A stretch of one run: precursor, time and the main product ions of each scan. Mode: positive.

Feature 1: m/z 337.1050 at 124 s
337.1099 <100> | 335.1781 <10> | 315.9364 <11> | 293.1357 <10> | 293.0750 <11> | 289.0821 <9> | 255.9974 <6> | 252.9574 <7> | 241.8056 <11> | 232.1574 <8> | 213.1263 <10> | 207.0276 <9> | 197.1156 <10> | 183.0966 <8> | 141.1056 <9> | 113.0380 <11> | 98.0574 <7> | 86.0946 <10>

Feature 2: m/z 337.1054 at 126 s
337.1078 <100> | 335.1176 <9> | 333.8059 <12> | 306.8895 <9> | 294.7007 <11> | 244.0344 <11> | 240.0101 <10> | 235.0215 <11> | 231.0956 <10> | 226.0887 <9> | 224.0214 <9> | 213.0545 <10> | 199.2429 <9> | 195.1212 <9> | 132.0805 <9> | 129.1028 <12> | 121.0846 <9> | 86.0957 <16>

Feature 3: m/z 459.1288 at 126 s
459.1315 <6> | 456.2736 <6> | 453.7498 <7> | 449.2334 <11> | 433.1038 <5> | 387.0179 <6> | 329.0866 <10> | 328.0828 <8> | 327.0885 <100> | 327.0502 <8> | 209.0325 <7> | 208.0294 <55> | 184.1117 <5> | 182.0518 <40> | 147.0750 <5> | 120.0787 <8> | 104.0539 <6> | 102.0522 <5>

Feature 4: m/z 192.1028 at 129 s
186.0079 <42> | 180.9675 <46> | 175.0609 <46> | 174.0513 <38> | 172.0461 <66> | 167.9739 <74> | 165.0160 <36> | 150.0983 <64> | 150.0765 <38> | 149.9402 <48> | 147.0615 <58> | 146.9810 <44> | 146.0567 <100> | 140.0046 <30> | 135.0459 <70> | 125.9633 <28>

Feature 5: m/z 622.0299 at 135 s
622.0286 <100> | 620.3775 <3> | 620.3148 <5> | 618.0225 <4> | 585.8113 <4> | 580.1750 <3> | 559.5573 <3> | 558.0177 <4> | 540.0050 <15> | 475.9847 <3> | 465.2321 <3> | 413.9878 <4> | 352.9435 <3> | 351.9617 <3> | 331.9537 <3> | 291.1139 <4> | 290.9170 <3> | 285.9615 <3>

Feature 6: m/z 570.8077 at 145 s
570.8091 <100> | 569.0319 <12> | 527.0094 <9> | 497.3216 <12> | 344.1260 <12> | 275.2070 <11> | 240.1317 <13> | 235.1193 <9> | 230.1179 <12> | 226.1173 <23> | 213.0911 <9> | 198.1234 <9> | 138.0648 <11> | 129.1020 <56> | 120.0785 <11> | 104.0522 <10> | 102.0580 <14> | 86.0945 <11>

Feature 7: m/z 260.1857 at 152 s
260.1844 <100> | 249.0957 <3> | 249.0437 <2> | 237.0522 <2> | 227.0673 <2> | 212.0213 <2> | 206.0809 <2> | 203.9847 <3> | 201.1066 <6> | 179.0393 <2> | 167.0190 <2> | 136.0605 <3> | 135.0992 <2> | 116.9461 <3> | 99.0783 <2> | 87.1025 <3> | 86.0991 <2> | 85.0279 <29>

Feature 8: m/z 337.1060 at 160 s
337.1073 <100> | 335.1441 <12> | 317.1554 <7> | 315.1575 <7> | 286.0665 <5> | 243.0566 <6> | 237.1643 <7> | 213.1076 <6> | 213.0445 <7> | 205.0939 <12> | 195.0074 <6> | 190.0491 <6> | 189.1014 <6> | 188.9935 <7> | 179.0494 <7> | 148.0639 <9> | 136.0744 <7> | 88.0383 <6>

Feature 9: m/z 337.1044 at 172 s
337.1071 <100> | 335.2617 <9> | 331.2085 <12> | 331.1395 <13> | 313.1992 <12> | 302.1279 <20> | 269.1404 <11> | 269.0164 <10> | 239.0525 <10> | 229.1245 <10> | 201.9450 <11> | 187.0679 <9> | 175.0168 <12> | 149.0100 <13> | 145.1033 <10> | 120.0823 <9> | 115.0322 <9> | 74.9334 <9>

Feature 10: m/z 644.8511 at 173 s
644.8486 <100> | 590.1772 <31> | 582.8230 <21> | 576.2867 <23> | 376.1659 <38> | 373.2016 <22> | 354.9742 <23> | 240.1047 <24> | 233.1717 <30> | 229.1046 <48> | 216.0937 <21> | 213.0919 <23> | 201.1093 <37> | 198.0846 <21> | 182.1266 <24> | 181.0955 <28> | 153.1019 <33> | 129.1032 <50>

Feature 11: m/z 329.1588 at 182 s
329.1564 <100> | 318.9504 <12> | 310.1238 <9> | 307.0154 <7> | 269.9920 <7> | 261.0695 <9> | 253.0044 <6> | 245.0703 <6> | 238.9254 <7> | 237.1668 <7> | 231.0968 <6> | 223.0077 <10> | 211.0761 <11> | 203.0888 <9> | 173.1271 <7> | 149.0646 <7> | 140.9875 <11> | 94.0327 <16>

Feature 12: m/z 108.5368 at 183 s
103.0286 <67> | 99.0153 <58> | 96.0031 <49> | 95.0279 <53> | 87.0036 <100> | 86.0068 <63>

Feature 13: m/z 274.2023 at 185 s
274.2032 <100> | 257.0817 <9> | 229.0842 <10> | 215.1214 <12> | 205.1328 <7> | 203.9943 <7> | 197.1497 <9> | 187.9713 <8> | 181.1023 <14> | 177.8648 <15> | 171.8712 <9> | 154.9380 <9> | 149.0848 <6> | 99.9860 <9> | 99.0437 <11> | 86.0943 <9> | 85.0988 <11> | 85.0302 <53>

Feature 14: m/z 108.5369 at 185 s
96.0097 <92> | 95.9947 <100> | 87.0039 <100>

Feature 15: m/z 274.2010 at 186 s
274.2030 <100> | 271.2977 <8> | 263.0492 <7> | 254.9183 <8> | 215.1248 <12> | 213.0806 <7> | 205.0408 <7> | 195.9831 <8> | 184.1508 <5> | 167.9842 <7> | 159.9422 <8> | 147.0750 <12> | 133.0419 <5> | 85.0293 <36> | 84.9597 <7>

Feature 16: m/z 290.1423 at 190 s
290.1413 <100> | 276.0068 <6> | 273.1183 <16> | 261.0232 <7> | 242.0958 <10> | 237.1510 <11> | 227.9733 <8> | 224.9403 <5> | 219.2125 <5> | 201.1019 <5> | 194.9340 <6> | 193.0191 <7> | 186.1481 <9> | 163.9992 <9> | 146.0283 <6> | 141.0684 <8> | 109.0988 <7> | 107.0725 <9>

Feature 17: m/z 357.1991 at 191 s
357.1974 <100> | 331.8981 <10> | 327.0138 <7> | 324.2254 <8> | 318.9715 <7> | 296.1625 <8> | 296.0147 <7> | 286.1733 <10> | 269.0146 <10> | 226.1557 <9> | 225.9512 <8> | 221.9971 <8> | 221.0241 <8> | 199.0527 <9> | 192.9895 <11> | 188.0615 <16> | 166.0804 <10> | 98.9841 <8>

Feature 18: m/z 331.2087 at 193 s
331.2126 <100> | 329.1931 <24> | 329.0361 <8> | 324.1153 <7> | 294.9546 <7> | 294.2420 <9> | 292.0106 <9> | 277.1595 <10> | 245.9992 <7> | 201.0394 <9> | 196.0611 <9> | 177.0365 <6> | 173.8693 <7> | 156.0174 <6> | 153.0061 <7> | 149.0634 <12> | 149.0143 <9> | 147.1099 <7>

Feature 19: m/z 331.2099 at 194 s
331.2104 <100> | 329.1562 <14> | 329.1270 <9> | 328.9420 <7> | 320.9830 <13> | 306.0862 <10> | 302.0418 <14> | 288.0484 <8> | 282.0513 <14> | 263.0640 <7> | 257.0079 <8> | 255.0364 <7> | 241.0001 <13> | 207.0917 <10> | 184.0917 <10> | 149.0591 <18> | 132.9910 <7> | 107.0692 <7>

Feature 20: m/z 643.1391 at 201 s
641.2602 <11> | 639.8509 <10> | 638.5795 <9> | 628.6087 <12> | 595.3042 <9> | 588.3141 <8> | 341.1143 <8> | 336.0800 <8> | 335.0763 <13> | 334.0649 <13> | 333.0636 <100> | 242.0843 <9> | 157.1333 <10> | 152.0492 <11> | 143.1284 <10> | 129.1022 <16> | 128.1061 <8> | 120.0825 <14>

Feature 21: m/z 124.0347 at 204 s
124.0375 <100> | 109.0360 <23>

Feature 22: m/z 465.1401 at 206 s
408.0037 <9> | 406.9713 <9> | 352.0035 <12> | 319.0884 <11> | 306.0865 <11> | 295.0247 <11> | 290.1121 <17> | 289.1054 <100> | 278.1801 <11> | 271.0999 <16> | 257.2195 <10> | 239.0708 <21> | 167.0732 <10> | 163.0294 <10> | 159.0331 <21> | 149.0582 <28> | 121.0674 <55> | 120.0769 <9>

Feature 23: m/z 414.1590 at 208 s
345.0427 <16> | 338.9246 <18> | 299.1430 <32> | 296.9409 <15> | 293.1422 <100> | 284.1602 <22> | 284.1210 <15> | 281.1392 <15> | 279.1003 <15> | 275.1298 <84> | 254.1233 <42> | 247.1122 <15> | 239.1243 <17> | 233.1203 <37> | 226.1058 <34> | 150.0311 <15> | 124.0228 <16> | 122.0265 <92>

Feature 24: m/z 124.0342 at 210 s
102.9697 <59> | 84.9601 <100> | 80.0468 <43> | 78.0351 <31>

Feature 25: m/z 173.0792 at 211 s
173.0778 <48> | 168.0187 <5> | 167.9417 <7> | 163.0035 <8> | 162.0051 <8> | 161.9375 <7> | 152.9389 <5> | 150.0129 <100> | 148.0512 <7> | 131.9739 <9> | 131.9326 <8> | 130.9664 <10> | 121.9892 <10> | 115.9567 <7> | 100.9841 <8>

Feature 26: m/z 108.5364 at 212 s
98.5126 <100> | 89.5081 <11> | 87.0066 <14> | 77.9983 <9>

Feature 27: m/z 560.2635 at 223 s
560.2597 <61> | 558.2480 <100> | 557.2462 <12> | 554.2383 <13> | 540.2344 <13> | 496.0653 <10> | 468.0880 <11> | 391.6580 <18> | 369.0818 <11> | 330.0286 <10> | 300.2774 <19> | 261.0177 <11> | 235.1603 <10> | 227.1800 <14> | 169.0367 <10> | 149.0602 <10> | 130.0531 <10> | 86.0956 <14>

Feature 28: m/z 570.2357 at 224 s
570.2417 <100> | 554.2615 <4> | 553.2399 <6> | 553.2279 <6> | 552.2295 <18> | 552.1890 <3> | 536.2328 <5> | 534.2209 <5> | 525.2281 <2> | 524.2419 <6> | 516.1967 <5> | 488.2073 <3> | 410.7484 <3> | 299.1444 <3> | 199.9871 <3> | 184.0719 <2> | 181.9798 <4> | 163.9686 <10>

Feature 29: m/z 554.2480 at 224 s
552.7330 <7> | 552.2300 <100> | 552.1863 <11> | 536.2563 <39> | 535.2222 <11> | 534.2172 <21> | 520.2506 <8> | 519.2567 <10> | 518.2503 <53> | 516.2127 <20> | 503.2524 <7> | 501.2484 <23> | 500.2462 <63> | 498.1846 <8> | 478.2586 <12> | 433.7856 <7> | 383.2647 <9> | 148.0047 <43>

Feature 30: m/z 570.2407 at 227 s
570.2394 <100> | 567.3250 <4> | 552.2389 <25> | 534.2260 <10> | 524.2441 <10> | 516.2020 <5> | 490.2051 <4> | 489.2328 <5> | 477.1082 <5> | 468.8849 <6> | 465.5669 <4> | 451.5132 <5> | 440.1529 <5> | 321.9328 <5> | 284.2663 <4> | 281.2231 <4> | 181.9801 <5> | 163.9714 <6>

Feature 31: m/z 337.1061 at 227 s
337.1067 <100> | 335.2270 <9> | 331.2093 <8> | 302.1287 <8> | 301.0084 <6> | 299.2030 <5> | 298.2046 <9> | 277.1418 <4> | 257.9958 <8> | 243.1171 <6> | 205.0351 <6> | 199.9307 <9> | 194.0403 <9> | 186.9901 <11> | 151.1075 <6> | 147.0683 <9> | 134.9943 <5> | 130.9956 <9>

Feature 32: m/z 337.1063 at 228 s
337.1061 <100> | 334.9733 <9> | 333.1490 <8> | 328.1179 <10> | 318.9549 <9> | 299.0642 <10> | 289.9712 <12> | 289.1493 <8> | 288.0798 <8> | 281.9286 <10> | 266.0430 <11> | 265.0678 <12> | 264.1532 <10> | 263.1178 <9> | 247.0911 <8> | 199.0906 <8> | 149.0889 <9> | 137.9586 <7>

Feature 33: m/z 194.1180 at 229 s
194.1202 <100> | 187.1138 <8> | 183.0166 <7> | 170.0091 <4> | 167.0287 <8> | 166.0098 <10> | 164.9977 <15> | 163.0491 <13> | 135.0261 <9> | 98.9851 <6> | 84.9618 <11>

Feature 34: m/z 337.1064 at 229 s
337.1068 <100> | 319.0522 <30> | 312.9961 <7> | 309.6615 <8> | 297.9119 <7> | 295.2271 <11> | 292.1440 <7> | 280.0164 <10> | 278.1057 <9> | 273.0176 <12> | 270.1014 <9> | 249.9498 <12> | 226.9874 <10> | 195.1129 <6> | 193.9797 <8> | 186.9420 <10> | 155.1292 <11> | 131.9311 <6>

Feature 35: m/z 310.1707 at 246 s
310.1713 <84> | 308.2222 <14> | 301.1170 <26> | 291.0230 <11> | 288.9752 <13> | 281.1382 <10> | 279.9711 <14> | 275.7315 <17> | 265.7351 <10> | 239.0424 <14> | 231.0272 <16> | 199.0517 <11> | 198.0445 <83> | 193.0408 <11> | 180.0370 <14> | 164.0035 <11> | 138.0225 <100> | 132.0539 <11>

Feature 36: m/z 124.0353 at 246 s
122.0716 <100> | 90.9476 <63>

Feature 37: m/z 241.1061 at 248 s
241.1029 <100> | 216.0674 <7> | 198.1031 <8> | 194.0094 <12> | 183.9730 <9> | 182.9473 <6> | 131.0544 <10> | 128.0490 <12>

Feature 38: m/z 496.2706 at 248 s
482.2881 <21> | 480.2719 <17> | 464.2836 <100> | 464.1483 <10> | 463.2770 <14> | 462.2640 <44> | 460.2428 <14> | 337.2573 <20> | 335.2413 <17> | 227.1449 <11> | 211.1212 <10> | 208.0599 <14> | 199.1454 <15> | 187.1481 <10> | 173.1365 <12> | 157.0995 <16> | 145.1007 <14> | 126.0217 <37>

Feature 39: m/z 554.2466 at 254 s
554.2469 <100> | 539.2603 <1> | 538.2391 <2> | 537.2401 <5> | 536.2365 <16> | 520.2349 <1> | 519.2263 <2> | 518.2229 <10> | 502.2156 <2> | 501.2151 <3> | 500.2181 <13> | 498.1964 <1> | 489.4038 <1> | 462.2515 <1> | 446.1632 <1> | 422.1710 <1> | 284.0455 <1> | 264.0178 <1>

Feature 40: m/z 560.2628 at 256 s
560.2657 <100> | 557.3795 <4> | 555.2550 <4> | 554.2431 <8> | 550.1705 <5> | 542.2693 <10> | 536.2406 <3> | 534.6263 <4> | 526.2670 <4> | 525.2527 <4> | 524.2349 <18> | 522.2529 <3> | 508.2297 <3> | 462.2737 <5> | 382.3165 <3> | 335.1164 <4> | 207.9881 <5> | 191.9661 <4>

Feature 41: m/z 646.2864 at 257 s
644.0051 <6> | 637.0160 <6> | 585.2010 <5> | 572.2561 <11> | 572.2042 <8> | 560.5924 <5> | 560.2565 <5> | 557.2539 <9> | 556.2465 <18> | 555.2477 <34> | 554.2458 <100> | 536.2283 <20> | 529.8473 <6> | 518.2284 <7> | 500.2102 <11> | 438.1047 <5> | 392.1314 <6> | 147.1264 <5>

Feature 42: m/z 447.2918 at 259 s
447.2935 <100> | 445.1465 <5> | 431.9774 <5> | 403.0301 <4> | 397.3136 <6> | 373.6788 <5> | 369.1353 <4> | 355.1525 <5> | 355.0572 <6> | 333.4061 <5> | 299.1440 <6> | 279.0778 <5> | 248.9200 <4> | 227.1344 <6> | 200.0254 <4> | 144.0679 <5> | 130.0536 <5> | 123.1157 <5>

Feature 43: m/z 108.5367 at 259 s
106.0152 <22> | 98.5112 <100> | 97.5146 <19>

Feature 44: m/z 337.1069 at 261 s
337.1075 <100> | 317.9633 <10> | 316.1505 <11> | 301.0037 <17> | 291.1134 <11> | 287.1909 <9> | 260.9349 <15> | 254.0031 <8> | 244.9926 <24> | 236.0621 <10> | 188.0761 <13> | 179.0728 <10> | 179.0005 <14> | 154.0727 <14> | 131.0018 <10> | 125.0251 <9> | 115.0337 <12> | 80.9479 <11>

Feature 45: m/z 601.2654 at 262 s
599.0696 <9> | 581.2208 <10> | 572.5016 <9> | 545.1468 <13> | 482.3003 <10> | 423.7607 <11> | 303.1323 <14> | 300.1474 <22> | 299.1428 <100> | 285.1197 <9> | 270.9989 <10> | 258.1647 <8> | 255.1478 <8> | 239.1193 <17> | 225.1033 <11> | 216.1756 <9> | 210.0225 <9> | 126.0204 <9>

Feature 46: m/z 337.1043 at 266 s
337.1019 <100> | 302.1368 <11> | 301.2151 <8> | 301.1160 <8> | 299.2392 <11> | 291.2168 <9> | 268.9600 <9> | 262.9166 <6> | 255.9838 <6> | 244.8661 <14> | 239.0628 <9> | 237.1513 <8> | 232.0906 <9> | 186.0008 <10> | 153.8234 <6> | 153.0016 <9> | 135.1193 <9> | 135.0070 <12>

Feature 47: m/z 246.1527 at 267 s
246.1555 <100> | 229.1329 <22> | 228.2343 <6> | 219.9647 <7> | 210.1088 <6> | 200.1494 <32> | 187.1260 <10> | 187.0564 <6> | 180.0189 <8> | 175.0346 <7> | 157.1020 <10> | 143.0053 <7> | 142.1619 <11> | 134.0262 <7> | 124.0880 <7> | 119.0082 <13> | 95.0825 <8> | 86.9909 <8>

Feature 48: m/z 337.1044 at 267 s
337.1060 <100> | 335.2231 <12> | 305.1380 <10> | 299.1082 <9> | 296.1462 <10> | 295.0201 <9> | 294.2533 <9> | 248.0038 <9> | 247.1426 <14> | 222.9870 <11> | 219.1791 <17> | 212.0069 <11> | 209.0272 <9> | 200.9722 <10> | 163.1444 <9> | 147.1186 <8> | 133.0925 <8> | 109.0690 <8>

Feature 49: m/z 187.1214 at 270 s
187.1194 <100> | 183.0208 <5> | 181.9555 <11> | 181.0426 <7> | 176.0835 <7> | 173.1086 <7> | 172.0591 <5> | 165.9603 <6> | 165.0746 <15> | 164.9791 <7> | 164.0324 <7> | 163.1198 <18> | 153.9574 <8> | 144.9652 <7> | 133.1695 <11> | 129.0630 <7> | 125.9829 <6> | 98.9846 <13>

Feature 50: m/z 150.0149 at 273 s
150.0145 <100> | 146.9948 <7> | 146.0296 <6> | 140.9509 <7> | 131.9996 <11> | 131.9770 <9> | 131.9306 <7> | 131.0012 <5> | 128.0215 <25> | 127.9792 <16> | 126.9954 <4> | 110.9740 <8> | 110.0118 <5> | 108.9170 <6> | 104.0094 <7> | 79.0201 <7>

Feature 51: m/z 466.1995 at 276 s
466.1981 <100> | 463.2864 <16> | 433.1630 <12> | 407.2066 <13> | 383.2927 <13> | 372.8862 <15> | 356.0338 <13> | 355.0920 <16> | 318.1549 <14> | 315.9852 <11> | 291.1179 <11> | 259.0008 <13> | 242.9420 <11> | 192.9968 <10> | 187.0700 <13> | 163.1711 <11> | 162.0319 <11> | 161.1273 <11>

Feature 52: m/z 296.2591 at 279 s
296.2621 <100> | 279.1613 <11> | 278.2465 <13> | 257.1064 <11> | 255.2414 <11> | 227.1228 <11> | 221.0415 <12> | 221.0028 <11> | 216.0599 <11> | 204.1588 <10> | 194.1588 <12> | 186.0053 <11> | 165.9570 <12> | 143.0896 <9> | 139.0775 <8> | 121.1086 <15> | 112.0763 <12> | 100.1111 <14>

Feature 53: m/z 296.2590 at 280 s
296.2570 <100> | 278.2462 <9> | 272.9896 <5> | 257.2539 <7> | 239.9936 <5> | 221.9822 <6> | 219.9940 <6> | 212.1792 <5> | 202.9242 <6> | 193.0489 <5> | 178.0467 <5> | 162.0374 <5> | 147.1187 <11> | 135.1214 <4> | 135.0789 <4> | 109.1003 <6> | 100.1108 <9> | 74.9988 <4>

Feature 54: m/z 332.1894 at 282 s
332.1894 <100> | 286.1783 <16> | 286.1284 <9> | 277.2100 <8> | 265.0258 <11> | 247.9994 <10> | 243.0771 <8> | 230.1202 <13> | 212.1133 <17> | 209.0550 <8> | 207.9972 <12> | 205.0091 <10> | 169.0736 <10> | 154.1046 <10> | 154.0926 <9> | 151.1150 <9> | 150.0589 <10> | 119.0866 <16>

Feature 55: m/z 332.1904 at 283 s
332.1900 <100> | 330.2001 <8> | 315.1644 <16> | 308.1421 <8> | 260.9840 <8> | 258.1078 <11> | 251.0694 <8> | 245.0922 <12> | 230.1234 <15> | 212.1075 <10> | 149.0562 <7> | 132.0117 <7> | 131.0297 <8> | 124.9974 <8> | 120.8651 <7> | 120.0834 <9> | 106.0513 <10> | 95.0845 <8>

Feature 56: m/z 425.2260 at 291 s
425.2265 <100> | 387.2262 <2> | 371.2549 <3> | 339.1883 <12> | 339.1381 <1> | 337.2084 <2> | 314.1891 <2> | 313.2222 <2> | 307.9898 <1> | 279.0963 <2> | 265.9851 <1> | 259.1177 <1> | 255.1494 <1> | 255.0011 <1> | 251.1560 <1> | 243.2007 <2> | 185.0356 <2> | 113.0632 <2>

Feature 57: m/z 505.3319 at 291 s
505.3344 <100> | 503.3734 <3> | 503.1483 <3> | 501.8077 <3> | 485.2770 <4> | 476.1811 <3> | 466.2802 <14> | 431.0732 <3> | 376.9701 <3> | 327.1017 <3> | 309.0415 <3> | 253.2008 <3> | 247.0147 <4> | 151.1588 <4> | 137.0456 <3> | 117.0905 <3> | 104.1068 <3> | 100.9938 <3>

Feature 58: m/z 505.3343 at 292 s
505.3365 <100> | 502.3317 <7> | 472.4598 <7> | 467.2808 <7> | 466.2991 <8> | 412.9836 <6> | 377.0835 <6> | 347.1218 <5> | 345.0566 <5> | 338.9865 <5> | 337.2039 <5> | 325.0008 <6> | 262.1108 <6> | 253.0563 <6> | 248.0530 <5> | 150.1355 <5> | 145.0459 <5> | 117.9484 <7>

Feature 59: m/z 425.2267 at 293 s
425.2262 <100> | 423.1714 <1> | 394.0875 <1> | 389.2592 <1> | 385.7085 <1> | 385.2210 <1> | 358.7168 <1> | 346.9944 <1> | 346.9420 <1> | 340.9264 <1> | 340.1893 <4> | 339.1880 <10> | 337.2076 <3> | 320.0546 <1> | 252.2076 <1> | 247.9299 <1> | 175.0871 <1> | 113.0604 <1>

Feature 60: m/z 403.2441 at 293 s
359.0681 <11> | 343.1928 <14> | 341.2115 <16> | 317.2036 <14> | 314.9448 <9> | 312.9346 <8> | 302.0197 <11> | 287.1179 <8> | 283.2274 <9> | 273.1860 <21> | 257.9601 <12> | 256.1767 <8> | 227.9764 <9> | 226.9535 <9> | 212.0817 <9> | 168.1367 <19> | 166.8672 <9> | 113.0592 <100>

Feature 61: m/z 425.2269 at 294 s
425.2265 <100> | 423.4251 <4> | 423.2222 <4> | 381.4574 <4> | 381.2117 <3> | 379.6557 <4> | 350.9623 <5> | 339.1892 <19> | 333.0141 <3> | 327.0994 <4> | 317.2145 <5> | 255.0850 <3> | 237.1076 <4> | 215.1241 <4> | 202.0644 <3> | 196.0792 <3> | 144.9050 <3> | 113.0528 <4>

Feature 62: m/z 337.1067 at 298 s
337.1057 <100> | 335.2162 <9> | 322.2711 <8> | 321.1135 <9> | 317.2056 <8> | 313.0468 <9> | 304.1255 <12> | 303.1847 <8> | 287.0468 <9> | 279.0887 <9> | 275.0871 <11> | 269.1342 <10> | 252.0633 <7> | 243.0157 <8> | 201.0549 <9> | 153.0886 <12> | 121.0685 <8> | 81.0694 <9>

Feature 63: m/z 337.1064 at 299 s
337.1050 <100> | 335.2151 <12> | 334.2130 <8> | 323.9683 <10> | 323.1332 <9> | 320.1092 <7> | 319.9782 <10> | 292.0303 <9> | 289.1283 <8> | 283.1192 <9> | 260.0931 <10> | 246.0795 <9> | 212.0926 <7> | 211.0168 <11> | 201.0325 <8> | 193.9957 <9> | 181.0696 <8> | 172.0677 <9>

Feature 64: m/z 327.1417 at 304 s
327.1380 <100> | 325.2423 <6> | 325.1179 <6> | 323.0735 <7> | 305.1810 <7> | 305.0578 <7> | 302.1262 <6> | 280.9403 <6> | 278.1233 <8> | 261.0338 <6> | 253.0632 <8> | 248.9856 <7> | 227.1176 <6> | 225.0755 <9> | 214.0833 <6> | 161.0160 <6> | 131.0061 <7> | 99.9864 <7>

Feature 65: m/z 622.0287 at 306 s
622.0296 <100> | 619.1349 <3> | 558.0078 <4> | 540.0011 <13> | 495.8731 <3> | 478.0005 <4> | 476.0016 <4> | 461.0388 <4> | 426.9079 <3> | 391.9839 <4> | 373.9630 <3> | 333.9506 <3> | 320.2746 <3> | 301.0524 <3> | 290.9281 <4> | 186.9624 <3> | 185.0923 <4> | 127.0316 <3>

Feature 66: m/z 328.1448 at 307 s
328.1438 <100> | 324.9467 <2> | 299.1387 <8> | 298.1312 <41> | 298.0815 <2> | 274.0078 <2> | 268.1228 <15> | 268.0835 <3> | 257.1179 <4> | 239.1143 <4> | 215.1102 <2> | 209.1125 <2> | 208.1005 <8> | 202.0996 <7> | 195.0873 <3> | 194.0757 <3> | 185.0656 <2> | 147.9714 <2>

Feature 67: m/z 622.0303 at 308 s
622.0278 <100> | 554.4003 <4> | 540.0044 <14> | 499.3235 <5> | 477.9793 <4> | 455.9779 <6> | 413.9825 <8> | 393.9699 <5> | 371.9714 <5> | 329.9507 <5> | 326.1242 <5> | 325.1124 <16> | 290.9285 <5> | 263.0142 <4> | 246.9234 <5> | 191.9727 <5> | 154.8795 <5> | 131.0013 <5>

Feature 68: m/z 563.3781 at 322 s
563.3798 <100> | 560.2768 <5> | 538.2173 <5> | 519.9838 <5> | 519.0840 <6> | 513.6060 <6> | 488.9104 <5> | 484.3977 <9> | 475.0887 <5> | 430.2734 <5> | 405.0454 <7> | 346.9990 <6> | 344.9396 <7> | 297.2255 <6> | 270.0422 <5> | 234.0875 <5> | 193.1000 <5> | 167.0072 <4>

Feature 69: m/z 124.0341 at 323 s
113.0417 <100> | 106.0262 <49> | 80.0454 <66> | 79.0378 <51>

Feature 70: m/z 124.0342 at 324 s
112.0219 <100> | 107.0088 <79> | 88.0212 <76>

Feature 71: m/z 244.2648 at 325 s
244.2625 <100> | 223.0651 <14> | 219.0155 <6> | 215.0859 <3> | 194.0041 <6> | 188.0019 <6> | 187.1177 <7> | 182.9506 <6> | 149.9364 <3> | 131.0035 <8> | 113.1337 <7> | 85.1008 <4>

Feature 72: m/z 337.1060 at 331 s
337.1056 <100> | 320.2696 <10> | 319.2362 <12> | 291.0402 <13> | 289.1128 <11> | 275.0919 <17> | 274.8129 <10> | 260.0227 <16> | 240.1063 <11> | 239.1104 <15> | 230.8808 <14> | 212.1495 <11> | 169.0741 <12> | 167.0243 <13> | 159.0843 <18> | 149.0097 <10> | 133.0639 <10> | 131.0059 <12>

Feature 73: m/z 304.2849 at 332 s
304.2885 <100> | 302.2709 <5> | 286.2661 <6> | 286.1703 <5> | 274.9365 <5> | 258.2684 <6> | 257.0841 <6> | 257.0201 <7> | 256.2616 <6> | 212.9740 <7> | 210.9793 <6> | 177.0080 <6> | 166.0440 <6> | 155.9866 <7> | 130.9223 <4> | 122.0828 <11> | 113.0605 <5> | 85.1000 <5>

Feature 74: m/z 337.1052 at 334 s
337.1076 <100> | 335.1599 <12> | 292.9619 <14> | 272.2391 <13> | 270.1201 <12> | 270.0916 <10> | 246.8993 <12> | 242.2727 <12> | 210.8967 <10> | 207.1427 <10> | 198.9453 <11> | 189.0221 <11> | 169.0173 <11> | 149.0112 <14> | 139.0157 <13> | 133.0627 <10> | 128.9916 <10> | 80.9352 <15>

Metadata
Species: Mus musculus
MS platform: maXis
This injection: treatment: Streptococcus with saline; material: fetal intestine
Study: CalTech murine model autism study
Repository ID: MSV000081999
